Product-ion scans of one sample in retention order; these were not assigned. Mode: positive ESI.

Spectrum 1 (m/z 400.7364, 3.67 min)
mz = { 116.0680, 362.1818, 229.1563, 363.1825, 110.0701, 334.1881, 362.1458, 230.1536, 86.0946, 120.0799, 345.0900, 211.1468, 113.0694, 164.0399, 215.0929, 233.1374, 300.1726, 279.1393, 329.2062, 183.1464, 255.1139, 221.1331, 175.0971, 189.0272, 197.1300, 246.1301, 364.1838, 132.1025 };
relInt = { 100, 46, 24, 24, 14, 12, 11, 11, 11, 10, 10, 10, 9, 9, 9, 8, 8, 8, 8, 8, 8, 8, 7, 7, 7, 7, 7, 7 };

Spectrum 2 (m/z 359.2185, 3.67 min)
mz = { 229.1551, 251.1482, 240.1164, 249.1727, 277.1667, 240.0116, 166.0561, 279.1386, 277.1378, 164.0514, 120.0794, 144.0410, 324.1267, 93.0454, 116.0713, 345.1600, 117.0726, 199.0049, 250.0833, 166.1039, 197.0234, 183.1527, 198.1464, 99.1010, 245.0981, 297.1377, 299.0668, 183.1148 };
relInt = { 100, 27, 27, 25, 22, 21, 20, 20, 19, 18, 17, 17, 16, 15, 15, 15, 15, 15, 15, 14, 14, 13, 13, 12, 12, 12, 12, 12 };

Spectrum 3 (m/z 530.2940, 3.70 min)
mz = { 229.1533, 530.2971, 215.1377, 245.1163, 226.1151, 230.1568, 322.1401, 205.0913, 185.1699, 200.1374, 199.1109, 283.1243, 325.1763, 147.0781, 223.1609, 185.1493, 268.1719, 287.0780, 216.1355, 348.1840, 217.1295, 376.2224, 126.0546, 187.1218, 227.1024, 228.1260, 504.2827, 400.1078 };
relInt = { 100, 31, 21, 15, 13, 11, 9, 9, 9, 8, 7, 7, 6, 6, 6, 6, 6, 6, 6, 6, 5, 5, 5, 5, 5, 5, 5, 5 };

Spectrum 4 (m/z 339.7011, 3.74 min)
mz = { 116.0711, 212.1142, 325.2017, 213.1219, 185.1035, 280.1789, 212.0278, 223.0868, 183.1528, 189.0770, 265.1625, 269.0544, 233.0862, 326.2102, 197.0459, 154.1655, 206.1662, 223.0575, 86.0979, 177.1602, 118.0359, 184.0930, 211.1499, 282.1446, 117.0756, 256.1392, 281.1787, 296.1096 };
relInt = { 100, 50, 24, 13, 13, 8, 5, 5, 5, 5, 5, 5, 5, 5, 4, 4, 4, 4, 4, 4, 4, 4, 4, 4, 3, 3, 3, 3 };

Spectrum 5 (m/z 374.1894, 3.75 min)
mz = { 174.1280, 263.1377, 231.1474, 116.0711, 259.1489, 217.1267, 233.1392, 118.0667, 215.1441, 243.1699, 106.0641, 285.0754, 358.2130, 198.1051, 244.1633, 115.8512, 120.0588, 216.1372, 288.1574, 164.0622, 167.0487, 227.1040, 239.1340, 137.0746, 213.0545, 220.1306, 152.0605, 214.1312 };
relInt = { 100, 88, 74, 37, 25, 22, 12, 7, 7, 7, 6, 6, 6, 6, 6, 5, 5, 5, 5, 5, 5, 5, 5, 5, 5, 5, 5, 4 };

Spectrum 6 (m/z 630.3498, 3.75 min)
mz = { 229.1530, 183.1479, 275.1144, 187.1084, 230.1499, 326.2103, 513.2459, 245.1236, 344.1432, 360.1926, 303.1115, 244.1231, 217.1331, 628.3134, 251.1497, 376.1996, 384.2262, 116.0679, 231.1230, 627.3585, 279.1533, 618.3121, 327.2129, 211.1440, 356.1603, 440.2387, 215.1475, 400.1571 };
relInt = { 100, 24, 17, 16, 12, 12, 12, 10, 9, 8, 8, 8, 7, 7, 7, 7, 6, 6, 5, 5, 5, 5, 5, 5, 5, 5, 4, 4 };

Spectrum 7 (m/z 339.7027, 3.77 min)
mz = { 116.0734, 212.1175, 185.1064, 227.0905, 118.0895, 245.1327, 336.1699, 202.0802, 338.1942, 244.1227, 116.0515, 120.0851, 181.1813, 183.1294, 223.0820, 306.1698, 211.1724, 324.2329, 292.1647, 194.1177, 325.1809, 325.1166, 178.1299, 213.0960, 167.0875 };
relInt = { 100, 67, 41, 39, 32, 29, 27, 27, 24, 20, 18, 17, 17, 17, 16, 16, 15, 14, 13, 13, 13, 13, 11, 8, 6 };

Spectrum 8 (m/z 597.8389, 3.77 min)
mz = { 344.1792, 116.0711, 244.1287, 229.1547, 583.3160, 326.2076, 247.1201, 245.1142, 269.1829, 275.1147, 215.1410, 227.1085, 327.2139, 584.3348, 217.1270, 255.1118, 173.1307, 199.1081, 455.2663, 230.1097, 553.3398, 554.3267, 171.1520, 211.1415, 283.1137, 345.1844, 197.0872, 473.2906 };
relInt = { 100, 76, 52, 50, 39, 31, 26, 25, 25, 23, 20, 19, 17, 17, 17, 16, 16, 14, 14, 14, 14, 13, 12, 12, 12, 11, 11, 11 };

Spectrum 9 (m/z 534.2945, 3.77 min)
mz = { 245.1132, 229.1516, 116.0676, 230.1597, 217.1356, 242.1501, 241.1545, 342.1773, 531.2937, 326.1984, 246.1194, 120.0609, 215.1369, 309.1155, 167.1221, 455.2739, 195.1153, 517.2971, 212.1038, 213.1390, 183.1457, 214.1634, 216.1471, 285.1004, 98.0644, 183.1122, 307.1578, 343.1877 };
relInt = { 100, 41, 27, 22, 19, 17, 15, 13, 13, 12, 11, 11, 11, 10, 10, 10, 10, 9, 9, 9, 8, 8, 8, 8, 7, 7, 7, 7 };

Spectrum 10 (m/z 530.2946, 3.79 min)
mz = { 229.1570, 530.2936, 229.1267, 215.1426, 256.1224, 376.2313, 116.0711, 230.1576, 284.1407, 326.1434, 527.3045, 263.1270, 155.0829, 527.2626, 383.2322, 377.2317, 326.2137, 512.2962, 90.0569, 168.1245, 195.1095, 342.1767, 170.0582, 302.1338, 120.0848, 183.1431, 225.1210, 212.0883 };
relInt = { 100, 58, 21, 18, 15, 15, 14, 14, 13, 13, 13, 12, 12, 11, 11, 11, 11, 10, 10, 10, 10, 10, 9, 9, 9, 9, 9, 8 };

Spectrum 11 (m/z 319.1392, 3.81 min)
mz = { 319.1365, 277.1258, 233.1379, 231.1272, 221.0934, 218.1077, 148.0669, 164.0551, 158.0229, 244.1376, 146.0264, 171.0892, 187.1103, 233.1066, 278.1456, 312.1512, 163.0159, 189.1232, 232.1312, 315.1377, 301.1328, 236.0209, 213.1514 };
relInt = { 100, 36, 11, 9, 7, 7, 6, 6, 6, 5, 5, 5, 5, 5, 5, 5, 4, 4, 4, 4, 3, 3, 1 };

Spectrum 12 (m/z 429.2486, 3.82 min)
mz = { 298.1743, 429.2474, 316.1608, 215.1346, 242.0983, 295.1355, 199.0891, 171.1025, 227.1515, 311.1186, 166.0639, 229.1507, 196.1180, 170.0888, 203.1401, 157.0544, 255.1707, 312.0898, 208.0844, 312.1292, 212.0790, 244.1245, 167.1138, 267.1471, 129.1034, 171.1476, 183.1487, 270.1507 };
relInt = { 100, 99, 31, 30, 22, 21, 20, 19, 19, 19, 18, 18, 18, 17, 17, 16, 16, 16, 15, 15, 15, 15, 15, 14, 13, 13, 13, 13 };

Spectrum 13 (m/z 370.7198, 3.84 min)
mz = { 244.1271, 273.1920, 274.2032, 301.1904, 98.0625, 222.1306, 160.1151, 169.1335, 246.1842, 296.0577, 344.1779, 215.1394, 170.0547, 257.1525, 330.2156, 245.1249, 235.1071, 251.1573, 301.1464, 341.2047, 160.0897, 158.1078, 227.0898, 265.2188, 203.0828, 260.0916, 300.8314, 324.2201 };
relInt = { 100, 98, 45, 31, 30, 22, 21, 21, 21, 21, 19, 18, 17, 17, 16, 16, 16, 15, 15, 15, 14, 13, 13, 13, 12, 12, 12, 12 };

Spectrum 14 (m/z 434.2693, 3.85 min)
mz = { 395.2606, 197.1260, 296.1974, 169.1326, 132.1025, 393.2519, 297.2066, 279.1758, 295.1881, 86.0968, 263.1349, 133.1068, 397.2664, 294.1852, 120.0807, 217.1298, 388.1895, 342.1742, 413.2553, 367.2698, 195.1096, 229.1587, 396.2649, 171.1502, 172.0542, 351.2417, 130.0575, 281.1900 };
relInt = { 100, 84, 79, 40, 32, 29, 26, 22, 21, 19, 15, 14, 14, 14, 12, 9, 9, 9, 9, 8, 8, 8, 8, 8, 8, 8, 7, 7 };

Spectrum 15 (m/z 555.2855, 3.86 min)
mz = { 236.1361, 264.1322, 120.0811, 223.1032, 215.1412, 326.2065, 217.1346, 227.1034, 552.2563, 219.1125, 552.2311, 229.1523, 247.1406, 237.1220, 537.3073, 211.1405, 238.1154, 155.1098, 360.1945, 553.3336, 245.1288, 471.2221, 548.2707, 553.2423, 227.1839, 263.1436, 116.0724, 277.0930 };
relInt = { 100, 94, 71, 66, 63, 61, 46, 46, 45, 43, 39, 38, 31, 27, 27, 26, 25, 23, 21, 20, 20, 20, 18, 18, 17, 16, 16, 16 };

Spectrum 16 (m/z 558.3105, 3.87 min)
mz = { 236.1403, 264.1330, 219.1096, 215.1370, 360.1913, 265.1397, 223.1044, 217.1332, 537.3048, 237.1438, 229.1528, 309.1990, 230.1129, 216.1434, 308.1975, 228.1024, 169.0919, 326.1666, 361.1767, 526.3132, 245.1167, 116.0710, 227.1076, 163.0531, 230.1642, 344.1894, 247.1465, 409.2476 };
relInt = { 100, 69, 44, 43, 27, 18, 14, 14, 12, 11, 10, 10, 10, 9, 9, 9, 9, 9, 8, 8, 8, 8, 8, 7, 7, 7, 7, 7 };

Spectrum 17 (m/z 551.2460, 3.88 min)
mz = { 551.2441, 229.1564, 533.2316, 438.1641, 420.1513, 245.1287, 323.0939, 251.1366, 255.1099, 116.0725, 326.2017, 283.1074, 305.0867, 230.1088, 244.1306, 230.1606, 505.2296, 188.0633, 213.0894, 380.1680, 200.1362, 201.1300, 233.1591, 548.2719, 194.0811, 284.1063, 382.1676, 290.1115 };
relInt = { 100, 20, 19, 18, 18, 11, 10, 9, 9, 9, 8, 8, 7, 6, 6, 4, 4, 4, 4, 4, 4, 4, 4, 4, 3, 3, 3, 3 };

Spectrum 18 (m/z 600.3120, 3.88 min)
mz = { 247.1170, 485.2479, 275.1140, 372.1678, 600.3157, 326.2064, 229.1506, 211.1439, 360.1905, 183.1497, 116.0707, 230.1060, 486.2528, 263.1358, 245.1358, 248.1201, 373.1700, 361.1871, 273.1341, 344.1797, 215.1406, 374.1603, 327.2069, 457.2560, 179.0543, 276.1201, 380.1706, 283.1032 };
relInt = { 100, 91, 75, 64, 58, 52, 44, 43, 37, 33, 29, 26, 24, 22, 20, 15, 13, 11, 10, 9, 9, 8, 8, 8, 8, 8, 7, 7 };

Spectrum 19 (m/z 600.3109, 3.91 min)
mz = { 485.2460, 600.3118, 229.1534, 247.1152, 230.1144, 183.1483, 326.2055, 116.0674, 211.1413, 383.2267, 243.1268, 373.1725, 360.1882, 372.1859, 344.1846, 275.1174, 215.1461, 217.1329, 276.1218, 229.1210, 327.2159, 248.1219, 486.2236, 428.2629, 372.1581, 342.1673, 214.1359, 200.1082 };
relInt = { 100, 82, 80, 74, 62, 53, 50, 46, 42, 40, 34, 32, 31, 31, 29, 26, 25, 24, 24, 23, 23, 22, 21, 21, 20, 20, 19, 19 };

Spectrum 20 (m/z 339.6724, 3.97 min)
mz = { 325.1400, 116.0692, 326.1360, 258.0728, 257.0742, 244.1135, 328.1656, 240.0472, 228.0933, 254.0935, 255.0904, 300.1604, 177.9713, 116.0442, 117.0702, 245.1609, 259.0678, 337.1379, 230.1596, 316.1126, 324.1560, 183.1335, 259.1640, 198.0471, 143.1018, 207.1104, 294.1127, 233.1788 };
relInt = { 100, 70, 25, 24, 21, 18, 15, 13, 13, 11, 11, 11, 11, 10, 10, 10, 10, 10, 10, 10, 10, 10, 10, 9, 9, 9, 9, 9 };

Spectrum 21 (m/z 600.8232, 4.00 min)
mz = { 229.1546, 383.2198, 411.2251, 411.1986, 399.2068, 344.1792, 247.1174, 186.1252, 574.2941, 312.1429, 217.1359, 136.0737, 230.1135, 245.1275, 473.2702, 261.1268, 302.1425, 576.3401, 384.2411, 195.1432, 173.1374, 286.1774, 211.1462, 279.1387, 437.1568, 147.0758, 169.0652, 412.2229 };
relInt = { 100, 49, 32, 32, 27, 22, 22, 21, 20, 20, 19, 19, 19, 18, 17, 16, 16, 16, 16, 16, 15, 15, 15, 14, 14, 13, 13, 13 };

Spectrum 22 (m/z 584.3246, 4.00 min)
mz = { 326.2061, 231.1229, 259.1167, 360.1867, 356.1673, 183.1493, 584.3196, 327.2098, 469.2561, 211.1395, 470.2459, 229.1509, 226.1567, 232.1223, 197.1643, 263.1393, 441.2544, 199.1141, 175.0615, 252.1332, 195.1499, 479.3246, 212.1277, 227.1167, 213.1294, 241.1514, 215.1413, 294.1366 };
relInt = { 100, 57, 50, 46, 31, 29, 25, 24, 24, 19, 17, 15, 11, 10, 10, 10, 9, 8, 8, 8, 7, 7, 7, 7, 7, 7, 6, 6 };

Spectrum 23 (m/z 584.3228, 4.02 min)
mz = { 326.2069, 183.1476, 231.1146, 259.1183, 469.2597, 356.1757, 244.1302, 211.1399, 245.1273, 116.0688, 229.1536, 568.3404, 251.0974, 584.3209, 216.1446, 342.1949, 510.0921, 261.1239, 227.0981, 469.2076, 233.1575, 470.1980, 167.0820, 358.1760, 501.9005, 582.3290, 210.0743, 356.1415 };
relInt = { 100, 68, 66, 63, 56, 48, 48, 47, 46, 42, 42, 26, 25, 24, 22, 22, 21, 20, 20, 20, 18, 18, 18, 18, 18, 17, 17, 17 };

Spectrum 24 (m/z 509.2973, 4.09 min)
mz = { 394.2331, 281.1480, 229.1557, 366.2331, 116.0628, 255.1136, 302.1505, 395.2449, 282.1469, 490.2529, 283.1039, 395.2024, 104.9388, 284.1295, 394.1510, 428.1954, 379.2016, 367.2304, 329.1697, 394.1773, 396.2370, 168.1890, 482.1861, 359.1748, 244.1281, 380.0882, 230.1071, 280.9588 };
relInt = { 100, 82, 73, 35, 25, 17, 16, 16, 15, 13, 11, 10, 10, 9, 9, 9, 9, 8, 8, 8, 8, 8, 8, 7, 7, 7, 7, 7 };

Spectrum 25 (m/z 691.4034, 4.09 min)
mz = { 344.1830, 688.4003, 250.1182, 689.4075, 583.3198, 245.1258, 211.1432, 222.1251, 573.3447, 199.1076, 342.1818, 183.1518, 363.2023, 345.1834, 326.2050, 584.3293, 455.2649, 227.0999, 326.1731, 195.1118, 229.1541, 537.2994, 231.1175, 427.2843, 456.2715, 308.2003, 472.2962, 183.1092 };
relInt = { 100, 87, 77, 60, 54, 47, 42, 38, 37, 36, 34, 34, 28, 27, 26, 24, 22, 20, 20, 18, 17, 17, 17, 16, 15, 15, 15, 15 };

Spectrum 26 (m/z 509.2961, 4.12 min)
mz = { 394.2310, 229.1555, 281.1505, 116.0727, 283.1096, 245.1048, 326.2117, 178.0612, 102.0490, 395.2420, 389.1546, 482.2414, 252.0676, 452.1954, 175.0603, 268.1218, 501.2170, 282.1637, 357.2294, 423.1630, 184.0910, 227.0827, 244.0736, 279.1457, 302.0958, 212.1541, 253.1172, 269.1016 };
relInt = { 100, 77, 59, 55, 39, 38, 38, 24, 22, 22, 22, 20, 19, 19, 19, 18, 18, 16, 15, 15, 15, 15, 15, 15, 15, 14, 14, 14 };

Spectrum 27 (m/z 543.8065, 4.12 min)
mz = { 116.0711, 229.1495, 245.1012, 337.1699, 233.1396, 261.1308, 392.1733, 230.1571, 169.1415, 229.1123, 217.1325, 429.7237, 473.2573, 127.0945, 543.8063, 442.2271, 424.4487, 493.2306, 255.0897, 198.1318, 345.1771, 505.2514, 239.0825, 177.0914, 222.1578, 386.1820, 486.2835, 117.0722 };
relInt = { 100, 53, 18, 17, 16, 15, 13, 13, 13, 11, 11, 10, 10, 10, 10, 10, 9, 9, 9, 9, 9, 9, 9, 8, 8, 8, 8, 8 };

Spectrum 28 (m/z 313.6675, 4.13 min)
mz = { 116.0714, 273.1343, 301.1298, 274.1395, 206.0533, 178.0588, 188.0465, 183.1491, 302.1321, 160.0482, 275.1329, 255.1258, 232.0915, 117.0718, 116.0410, 211.1417, 184.1476, 86.0993, 301.0761, 205.0783, 188.0188, 165.1204, 200.1551, 200.1797 };
relInt = { 100, 82, 69, 27, 23, 17, 14, 14, 12, 11, 7, 7, 7, 6, 5, 5, 5, 5, 5, 3, 3, 3, 3, 3 };

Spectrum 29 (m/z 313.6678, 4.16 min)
mz = { 273.1373, 301.1260, 200.1648, 116.0696, 206.0557, 183.1483, 188.0460, 274.1409, 201.1678, 160.0481, 178.0578, 295.2267, 211.1464, 274.1060, 277.2114, 302.1298, 207.0578, 91.0551, 86.1014, 217.0696, 296.2338, 183.0973, 87.0985, 111.0805, 165.0453, 195.1062, 117.0674, 189.0580 };
relInt = { 100, 37, 30, 28, 20, 19, 18, 15, 14, 13, 11, 11, 8, 8, 8, 5, 5, 5, 4, 4, 4, 4, 4, 4, 4, 4, 4, 4 };

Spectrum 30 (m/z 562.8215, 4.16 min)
mz = { 344.1748, 229.1544, 118.0892, 208.1044, 245.1200, 215.1490, 455.2526, 344.1353, 217.1278, 242.1270, 342.1730, 493.1414, 345.1841, 268.1695, 199.1194, 240.1202, 180.0861, 421.2198, 440.0670, 183.1442, 237.1357, 472.3210, 193.0947, 310.1544, 168.1040, 230.1392, 174.0938, 205.1200 };
relInt = { 100, 56, 38, 28, 27, 27, 27, 23, 22, 19, 19, 19, 19, 19, 17, 17, 17, 17, 17, 16, 16, 16, 16, 16, 16, 15, 15, 15 };

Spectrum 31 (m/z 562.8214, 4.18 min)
mz = { 229.1561, 344.1795, 227.1009, 245.1353, 313.1801, 554.7481, 199.1432, 195.1068, 247.1097, 118.0879, 342.1606, 411.2243, 214.0923, 537.3099, 101.0772, 276.0681, 393.2096, 455.2392, 233.1533, 393.2556, 215.1476, 172.1573, 217.1317, 472.2984, 170.0446, 247.1433, 303.2091, 341.1707 };
relInt = { 100, 56, 41, 35, 24, 23, 22, 21, 21, 20, 19, 19, 18, 18, 17, 16, 16, 16, 16, 16, 15, 15, 15, 15, 14, 14, 14, 14 };

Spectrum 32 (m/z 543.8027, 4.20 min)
mz = { 116.0716, 229.1502, 233.1379, 261.1319, 211.1424, 117.0740, 255.1170, 473.2823, 541.3334, 376.2155, 245.0991, 230.1525 };
relInt = { 100, 17, 12, 6, 4, 4, 4, 4, 3, 3, 3, 3 };

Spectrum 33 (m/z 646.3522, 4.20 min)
mz = { 360.1906, 263.1419, 646.3557, 116.0730, 229.1494, 361.1899, 259.1811, 644.0204, 400.1982, 461.2834, 285.1261, 169.1372, 230.1042, 209.0992, 245.1052, 499.1945, 245.1273, 326.2114, 352.1626, 527.1196, 439.2432, 417.0403, 461.2473, 549.3413, 216.8959, 171.1494, 120.0680, 170.0807 };
relInt = { 100, 32, 29, 23, 21, 17, 15, 14, 12, 12, 11, 11, 11, 11, 11, 10, 10, 10, 10, 10, 9, 9, 9, 9, 9, 9, 8, 8 };

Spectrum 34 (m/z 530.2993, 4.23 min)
mz = { 229.1516, 530.3024, 116.0598, 299.1405, 428.1899, 254.0406, 380.1606, 217.1359, 215.1449, 132.1066, 230.1405, 419.2590, 203.1025, 326.1731, 388.2098, 325.2174, 328.0572, 183.1487, 403.2362, 154.0882, 155.0757, 281.1666, 213.1680, 380.1865, 218.0488, 271.1396, 275.1013, 330.2411 };
relInt = { 100, 57, 39, 33, 30, 29, 29, 28, 26, 25, 25, 25, 24, 24, 24, 23, 23, 23, 22, 21, 21, 21, 21, 21, 20, 20, 20, 20 };

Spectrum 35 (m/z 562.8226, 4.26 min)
mz = { 230.1122, 221.0906, 193.0965, 244.1323, 344.1777, 229.1566, 468.2433, 231.1284, 245.1138, 213.0834, 198.1287, 446.2135, 227.1084, 199.1043, 199.1441, 342.1915, 267.1013, 217.1302, 179.0153, 467.1149, 171.1471, 314.1351, 427.2697, 227.0707, 241.0773, 248.1283, 226.1149, 117.0743 };
relInt = { 100, 60, 31, 23, 18, 18, 17, 17, 15, 13, 12, 11, 11, 11, 10, 10, 9, 9, 8, 7, 7, 7, 7, 7, 7, 7, 6, 6 };

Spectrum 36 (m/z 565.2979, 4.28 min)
mz = { 230.1127, 229.1526, 199.1375, 221.0933, 193.0973, 344.1804, 455.2573, 171.1374, 244.1330, 227.1040, 473.2936, 226.1194, 472.2361, 342.1812, 245.1119, 118.0848, 469.2331, 230.1592, 520.1959, 454.1129, 183.1072, 233.1221, 363.2233, 199.1037, 299.1392, 198.1925, 195.1113, 203.0685 };
relInt = { 100, 76, 69, 60, 42, 41, 32, 30, 29, 27, 24, 23, 23, 22, 21, 21, 21, 20, 20, 19, 19, 19, 18, 18, 18, 17, 17, 17 };

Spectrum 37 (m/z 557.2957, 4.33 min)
mz = { 245.1130, 229.1433, 360.1809, 342.1900, 555.2952, 360.2085, 342.1599, 376.2090, 263.1398, 230.1119, 287.1689, 215.1423, 259.1881, 362.1857, 180.1223, 223.0661, 237.1604, 266.1355, 230.1439, 472.2370, 217.1272, 246.1291, 296.1933, 414.2306, 126.0529, 463.2031, 261.1234, 243.0949 };
relInt = { 100, 27, 22, 19, 16, 14, 14, 14, 13, 12, 12, 11, 11, 11, 11, 10, 10, 10, 10, 10, 10, 9, 9, 9, 9, 9, 9, 8 };

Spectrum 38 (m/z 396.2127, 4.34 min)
mz = { 229.1534, 325.1400, 353.1340, 230.1592, 183.1483, 240.0500, 326.1431, 258.0704, 212.1563, 226.9004, 184.1509, 117.0759, 304.1239, 204.0974, 132.1050, 222.1514, 336.2235, 334.1568, 354.1144, 253.0997, 261.1079, 325.1098, 350.0977, 231.1594, 354.1328, 231.1010, 251.1166, 309.1848 };
relInt = { 100, 30, 28, 18, 12, 9, 7, 7, 6, 6, 6, 6, 6, 5, 5, 5, 5, 5, 5, 5, 5, 5, 5, 4, 4, 4, 4, 4 };

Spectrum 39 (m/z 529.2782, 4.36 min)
mz = { 229.1548, 230.1597, 299.1333, 271.1432, 231.1549, 245.1231, 169.0909, 301.1176, 200.0657, 302.1427, 402.2435, 268.1655, 309.1374, 243.0604, 315.1150, 442.1745, 471.2479, 303.1322, 419.2026, 272.1477, 233.1478, 199.1061, 231.1240, 127.0921, 130.0471, 189.9992, 240.9255, 245.1738 };
relInt = { 100, 14, 8, 7, 7, 6, 6, 5, 5, 5, 5, 5, 4, 4, 4, 4, 4, 4, 4, 4, 4, 4, 4, 4, 4, 4, 3, 3 };

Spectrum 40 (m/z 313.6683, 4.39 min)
mz = { 116.0708, 273.1346, 301.1292, 206.0554, 231.1260, 274.1390, 188.0468, 211.1440, 183.1484, 205.0740, 86.0912, 117.0749, 302.1252 };
relInt = { 100, 56, 32, 16, 15, 10, 9, 8, 6, 6, 4, 4, 4 };

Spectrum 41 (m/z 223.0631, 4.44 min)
mz = { 223.0615, 150.0879, 176.9898 };
relInt = { 100, 30, 20 };

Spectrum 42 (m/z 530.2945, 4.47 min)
mz = { 229.1567, 530.3008, 215.1427, 178.1414, 116.0592, 98.0640, 109.0625, 200.1036, 238.0693, 441.0954, 231.1458, 203.0915, 245.1172, 118.0836, 178.1190, 435.1732, 244.1398, 221.1245, 317.9388, 277.1321, 355.1388, 386.1559, 217.1220, 227.1156, 279.1075, 363.2246, 255.1199, 319.0963 };
relInt = { 100, 39, 38, 30, 29, 28, 28, 28, 27, 26, 25, 24, 23, 22, 22, 21, 20, 19, 19, 18, 17, 17, 17, 17, 16, 16, 16, 16 };

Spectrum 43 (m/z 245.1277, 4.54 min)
mz = { 198.1384, 92.0276, 217.1245, 227.2001, 239.0665 };
relInt = { 100, 80, 69, 49, 43 };

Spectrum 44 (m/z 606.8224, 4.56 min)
mz = { 230.1150, 231.1207, 229.1540, 218.0832, 250.1253, 511.1588, 552.4094, 371.0381, 245.1224, 569.1481, 167.0680, 249.0950, 365.2266, 116.0751, 184.1364, 230.0769, 339.2325, 605.3201, 183.1494, 344.1544, 489.2358, 564.3234, 605.1006, 252.1374, 473.2728, 166.0543, 338.2347, 571.1729 };
relInt = { 100, 23, 17, 17, 16, 15, 15, 15, 14, 14, 14, 14, 13, 13, 13, 13, 12, 12, 12, 12, 12, 11, 11, 11, 11, 11, 11, 11 };

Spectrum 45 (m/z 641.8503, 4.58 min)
mz = { 344.1811, 345.1890, 229.1097, 310.1947, 227.1057, 342.1845, 455.2664, 306.1764, 583.3203, 229.1460, 257.1354, 247.1100, 183.1500, 338.1336, 429.2044, 199.0925, 183.0905, 298.1815, 625.3568, 338.1852, 460.2789, 181.0630, 182.1024, 195.1214, 586.2742, 244.1031, 283.0994, 310.9619 };
relInt = { 100, 38, 29, 28, 28, 24, 24, 22, 18, 17, 14, 13, 12, 12, 12, 12, 12, 12, 12, 10, 10, 10, 10, 10, 9, 9, 9, 9 };

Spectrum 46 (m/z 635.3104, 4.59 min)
mz = { 357.1820, 229.1637, 521.2534, 246.1300, 520.2463, 245.1055, 408.1487, 200.1240, 314.1701, 342.1245, 583.3347, 414.1591, 230.1126, 365.2149, 244.1354, 339.1920, 244.0882, 633.2573, 186.0400, 475.1724, 185.1087, 472.2679, 263.1239, 224.1631, 283.1120, 330.1696, 259.0642, 203.1464 };
relInt = { 100, 52, 49, 47, 44, 36, 35, 33, 32, 31, 31, 30, 29, 29, 28, 28, 27, 27, 26, 26, 26, 26, 25, 25, 25, 25, 24, 23 };

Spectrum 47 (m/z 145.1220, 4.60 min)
mz = { 145.1224, 86.0947, 101.0561, 89.0593 };
relInt = { 100, 16, 13, 12 };

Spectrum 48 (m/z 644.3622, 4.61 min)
mz = { 229.1554, 229.1275, 344.1981, 271.0906, 304.1349, 116.0678, 229.0784, 344.1669, 358.1686, 365.2492, 215.1378, 231.1175, 513.2361, 217.1295, 294.1696, 249.1036, 326.2269, 345.1669, 446.0565, 296.1611, 331.1717, 448.1163, 340.2014, 120.0607, 413.2002, 419.1079, 256.1094, 555.3458 };
relInt = { 100, 29, 29, 20, 19, 17, 17, 17, 17, 16, 15, 14, 14, 14, 14, 14, 14, 14, 13, 13, 13, 13, 12, 12, 12, 12, 12, 12 };

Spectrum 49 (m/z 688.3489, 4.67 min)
mz = { 363.1473, 335.1447, 326.2110, 573.2812, 574.2921, 269.0883, 211.1436, 344.1798, 251.1259, 364.1534, 229.1551, 86.0902, 590.2943, 336.1503, 348.1469, 163.0587, 288.1619, 376.1837, 184.1449, 545.2551, 389.0320, 393.2257, 460.1978, 217.0766, 669.6772, 363.1138, 377.1663, 230.1217 };
relInt = { 100, 86, 68, 50, 39, 34, 33, 31, 27, 23, 22, 21, 20, 20, 20, 19, 19, 18, 18, 18, 17, 17, 17, 17, 17, 16, 16, 16 };

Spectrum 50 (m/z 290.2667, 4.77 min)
mz = { 290.2680, 242.2504, 199.0270, 272.2530, 118.9118, 116.0630, 123.0548, 106.0349, 243.2311, 214.1248, 110.0768, 251.1567, 169.0442, 244.2530 };
relInt = { 100, 21, 11, 10, 10, 10, 10, 9, 9, 8, 7, 6, 5, 2 };

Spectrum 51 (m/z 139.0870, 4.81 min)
mz = { 139.0835, 121.0779 };
relInt = { 100, 17 };

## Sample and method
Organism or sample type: Staphylococcus epidermidis
MS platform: maXis
Preparation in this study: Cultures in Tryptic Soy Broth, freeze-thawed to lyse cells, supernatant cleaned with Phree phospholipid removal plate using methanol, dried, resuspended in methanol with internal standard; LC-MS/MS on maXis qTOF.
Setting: healthy human skin isolate
Material: bacterial culture supernatant extract
Extract: methanol
Medium: Tryptic Soy Broth
Project: Staphylococcus healthy skin isolates
Repository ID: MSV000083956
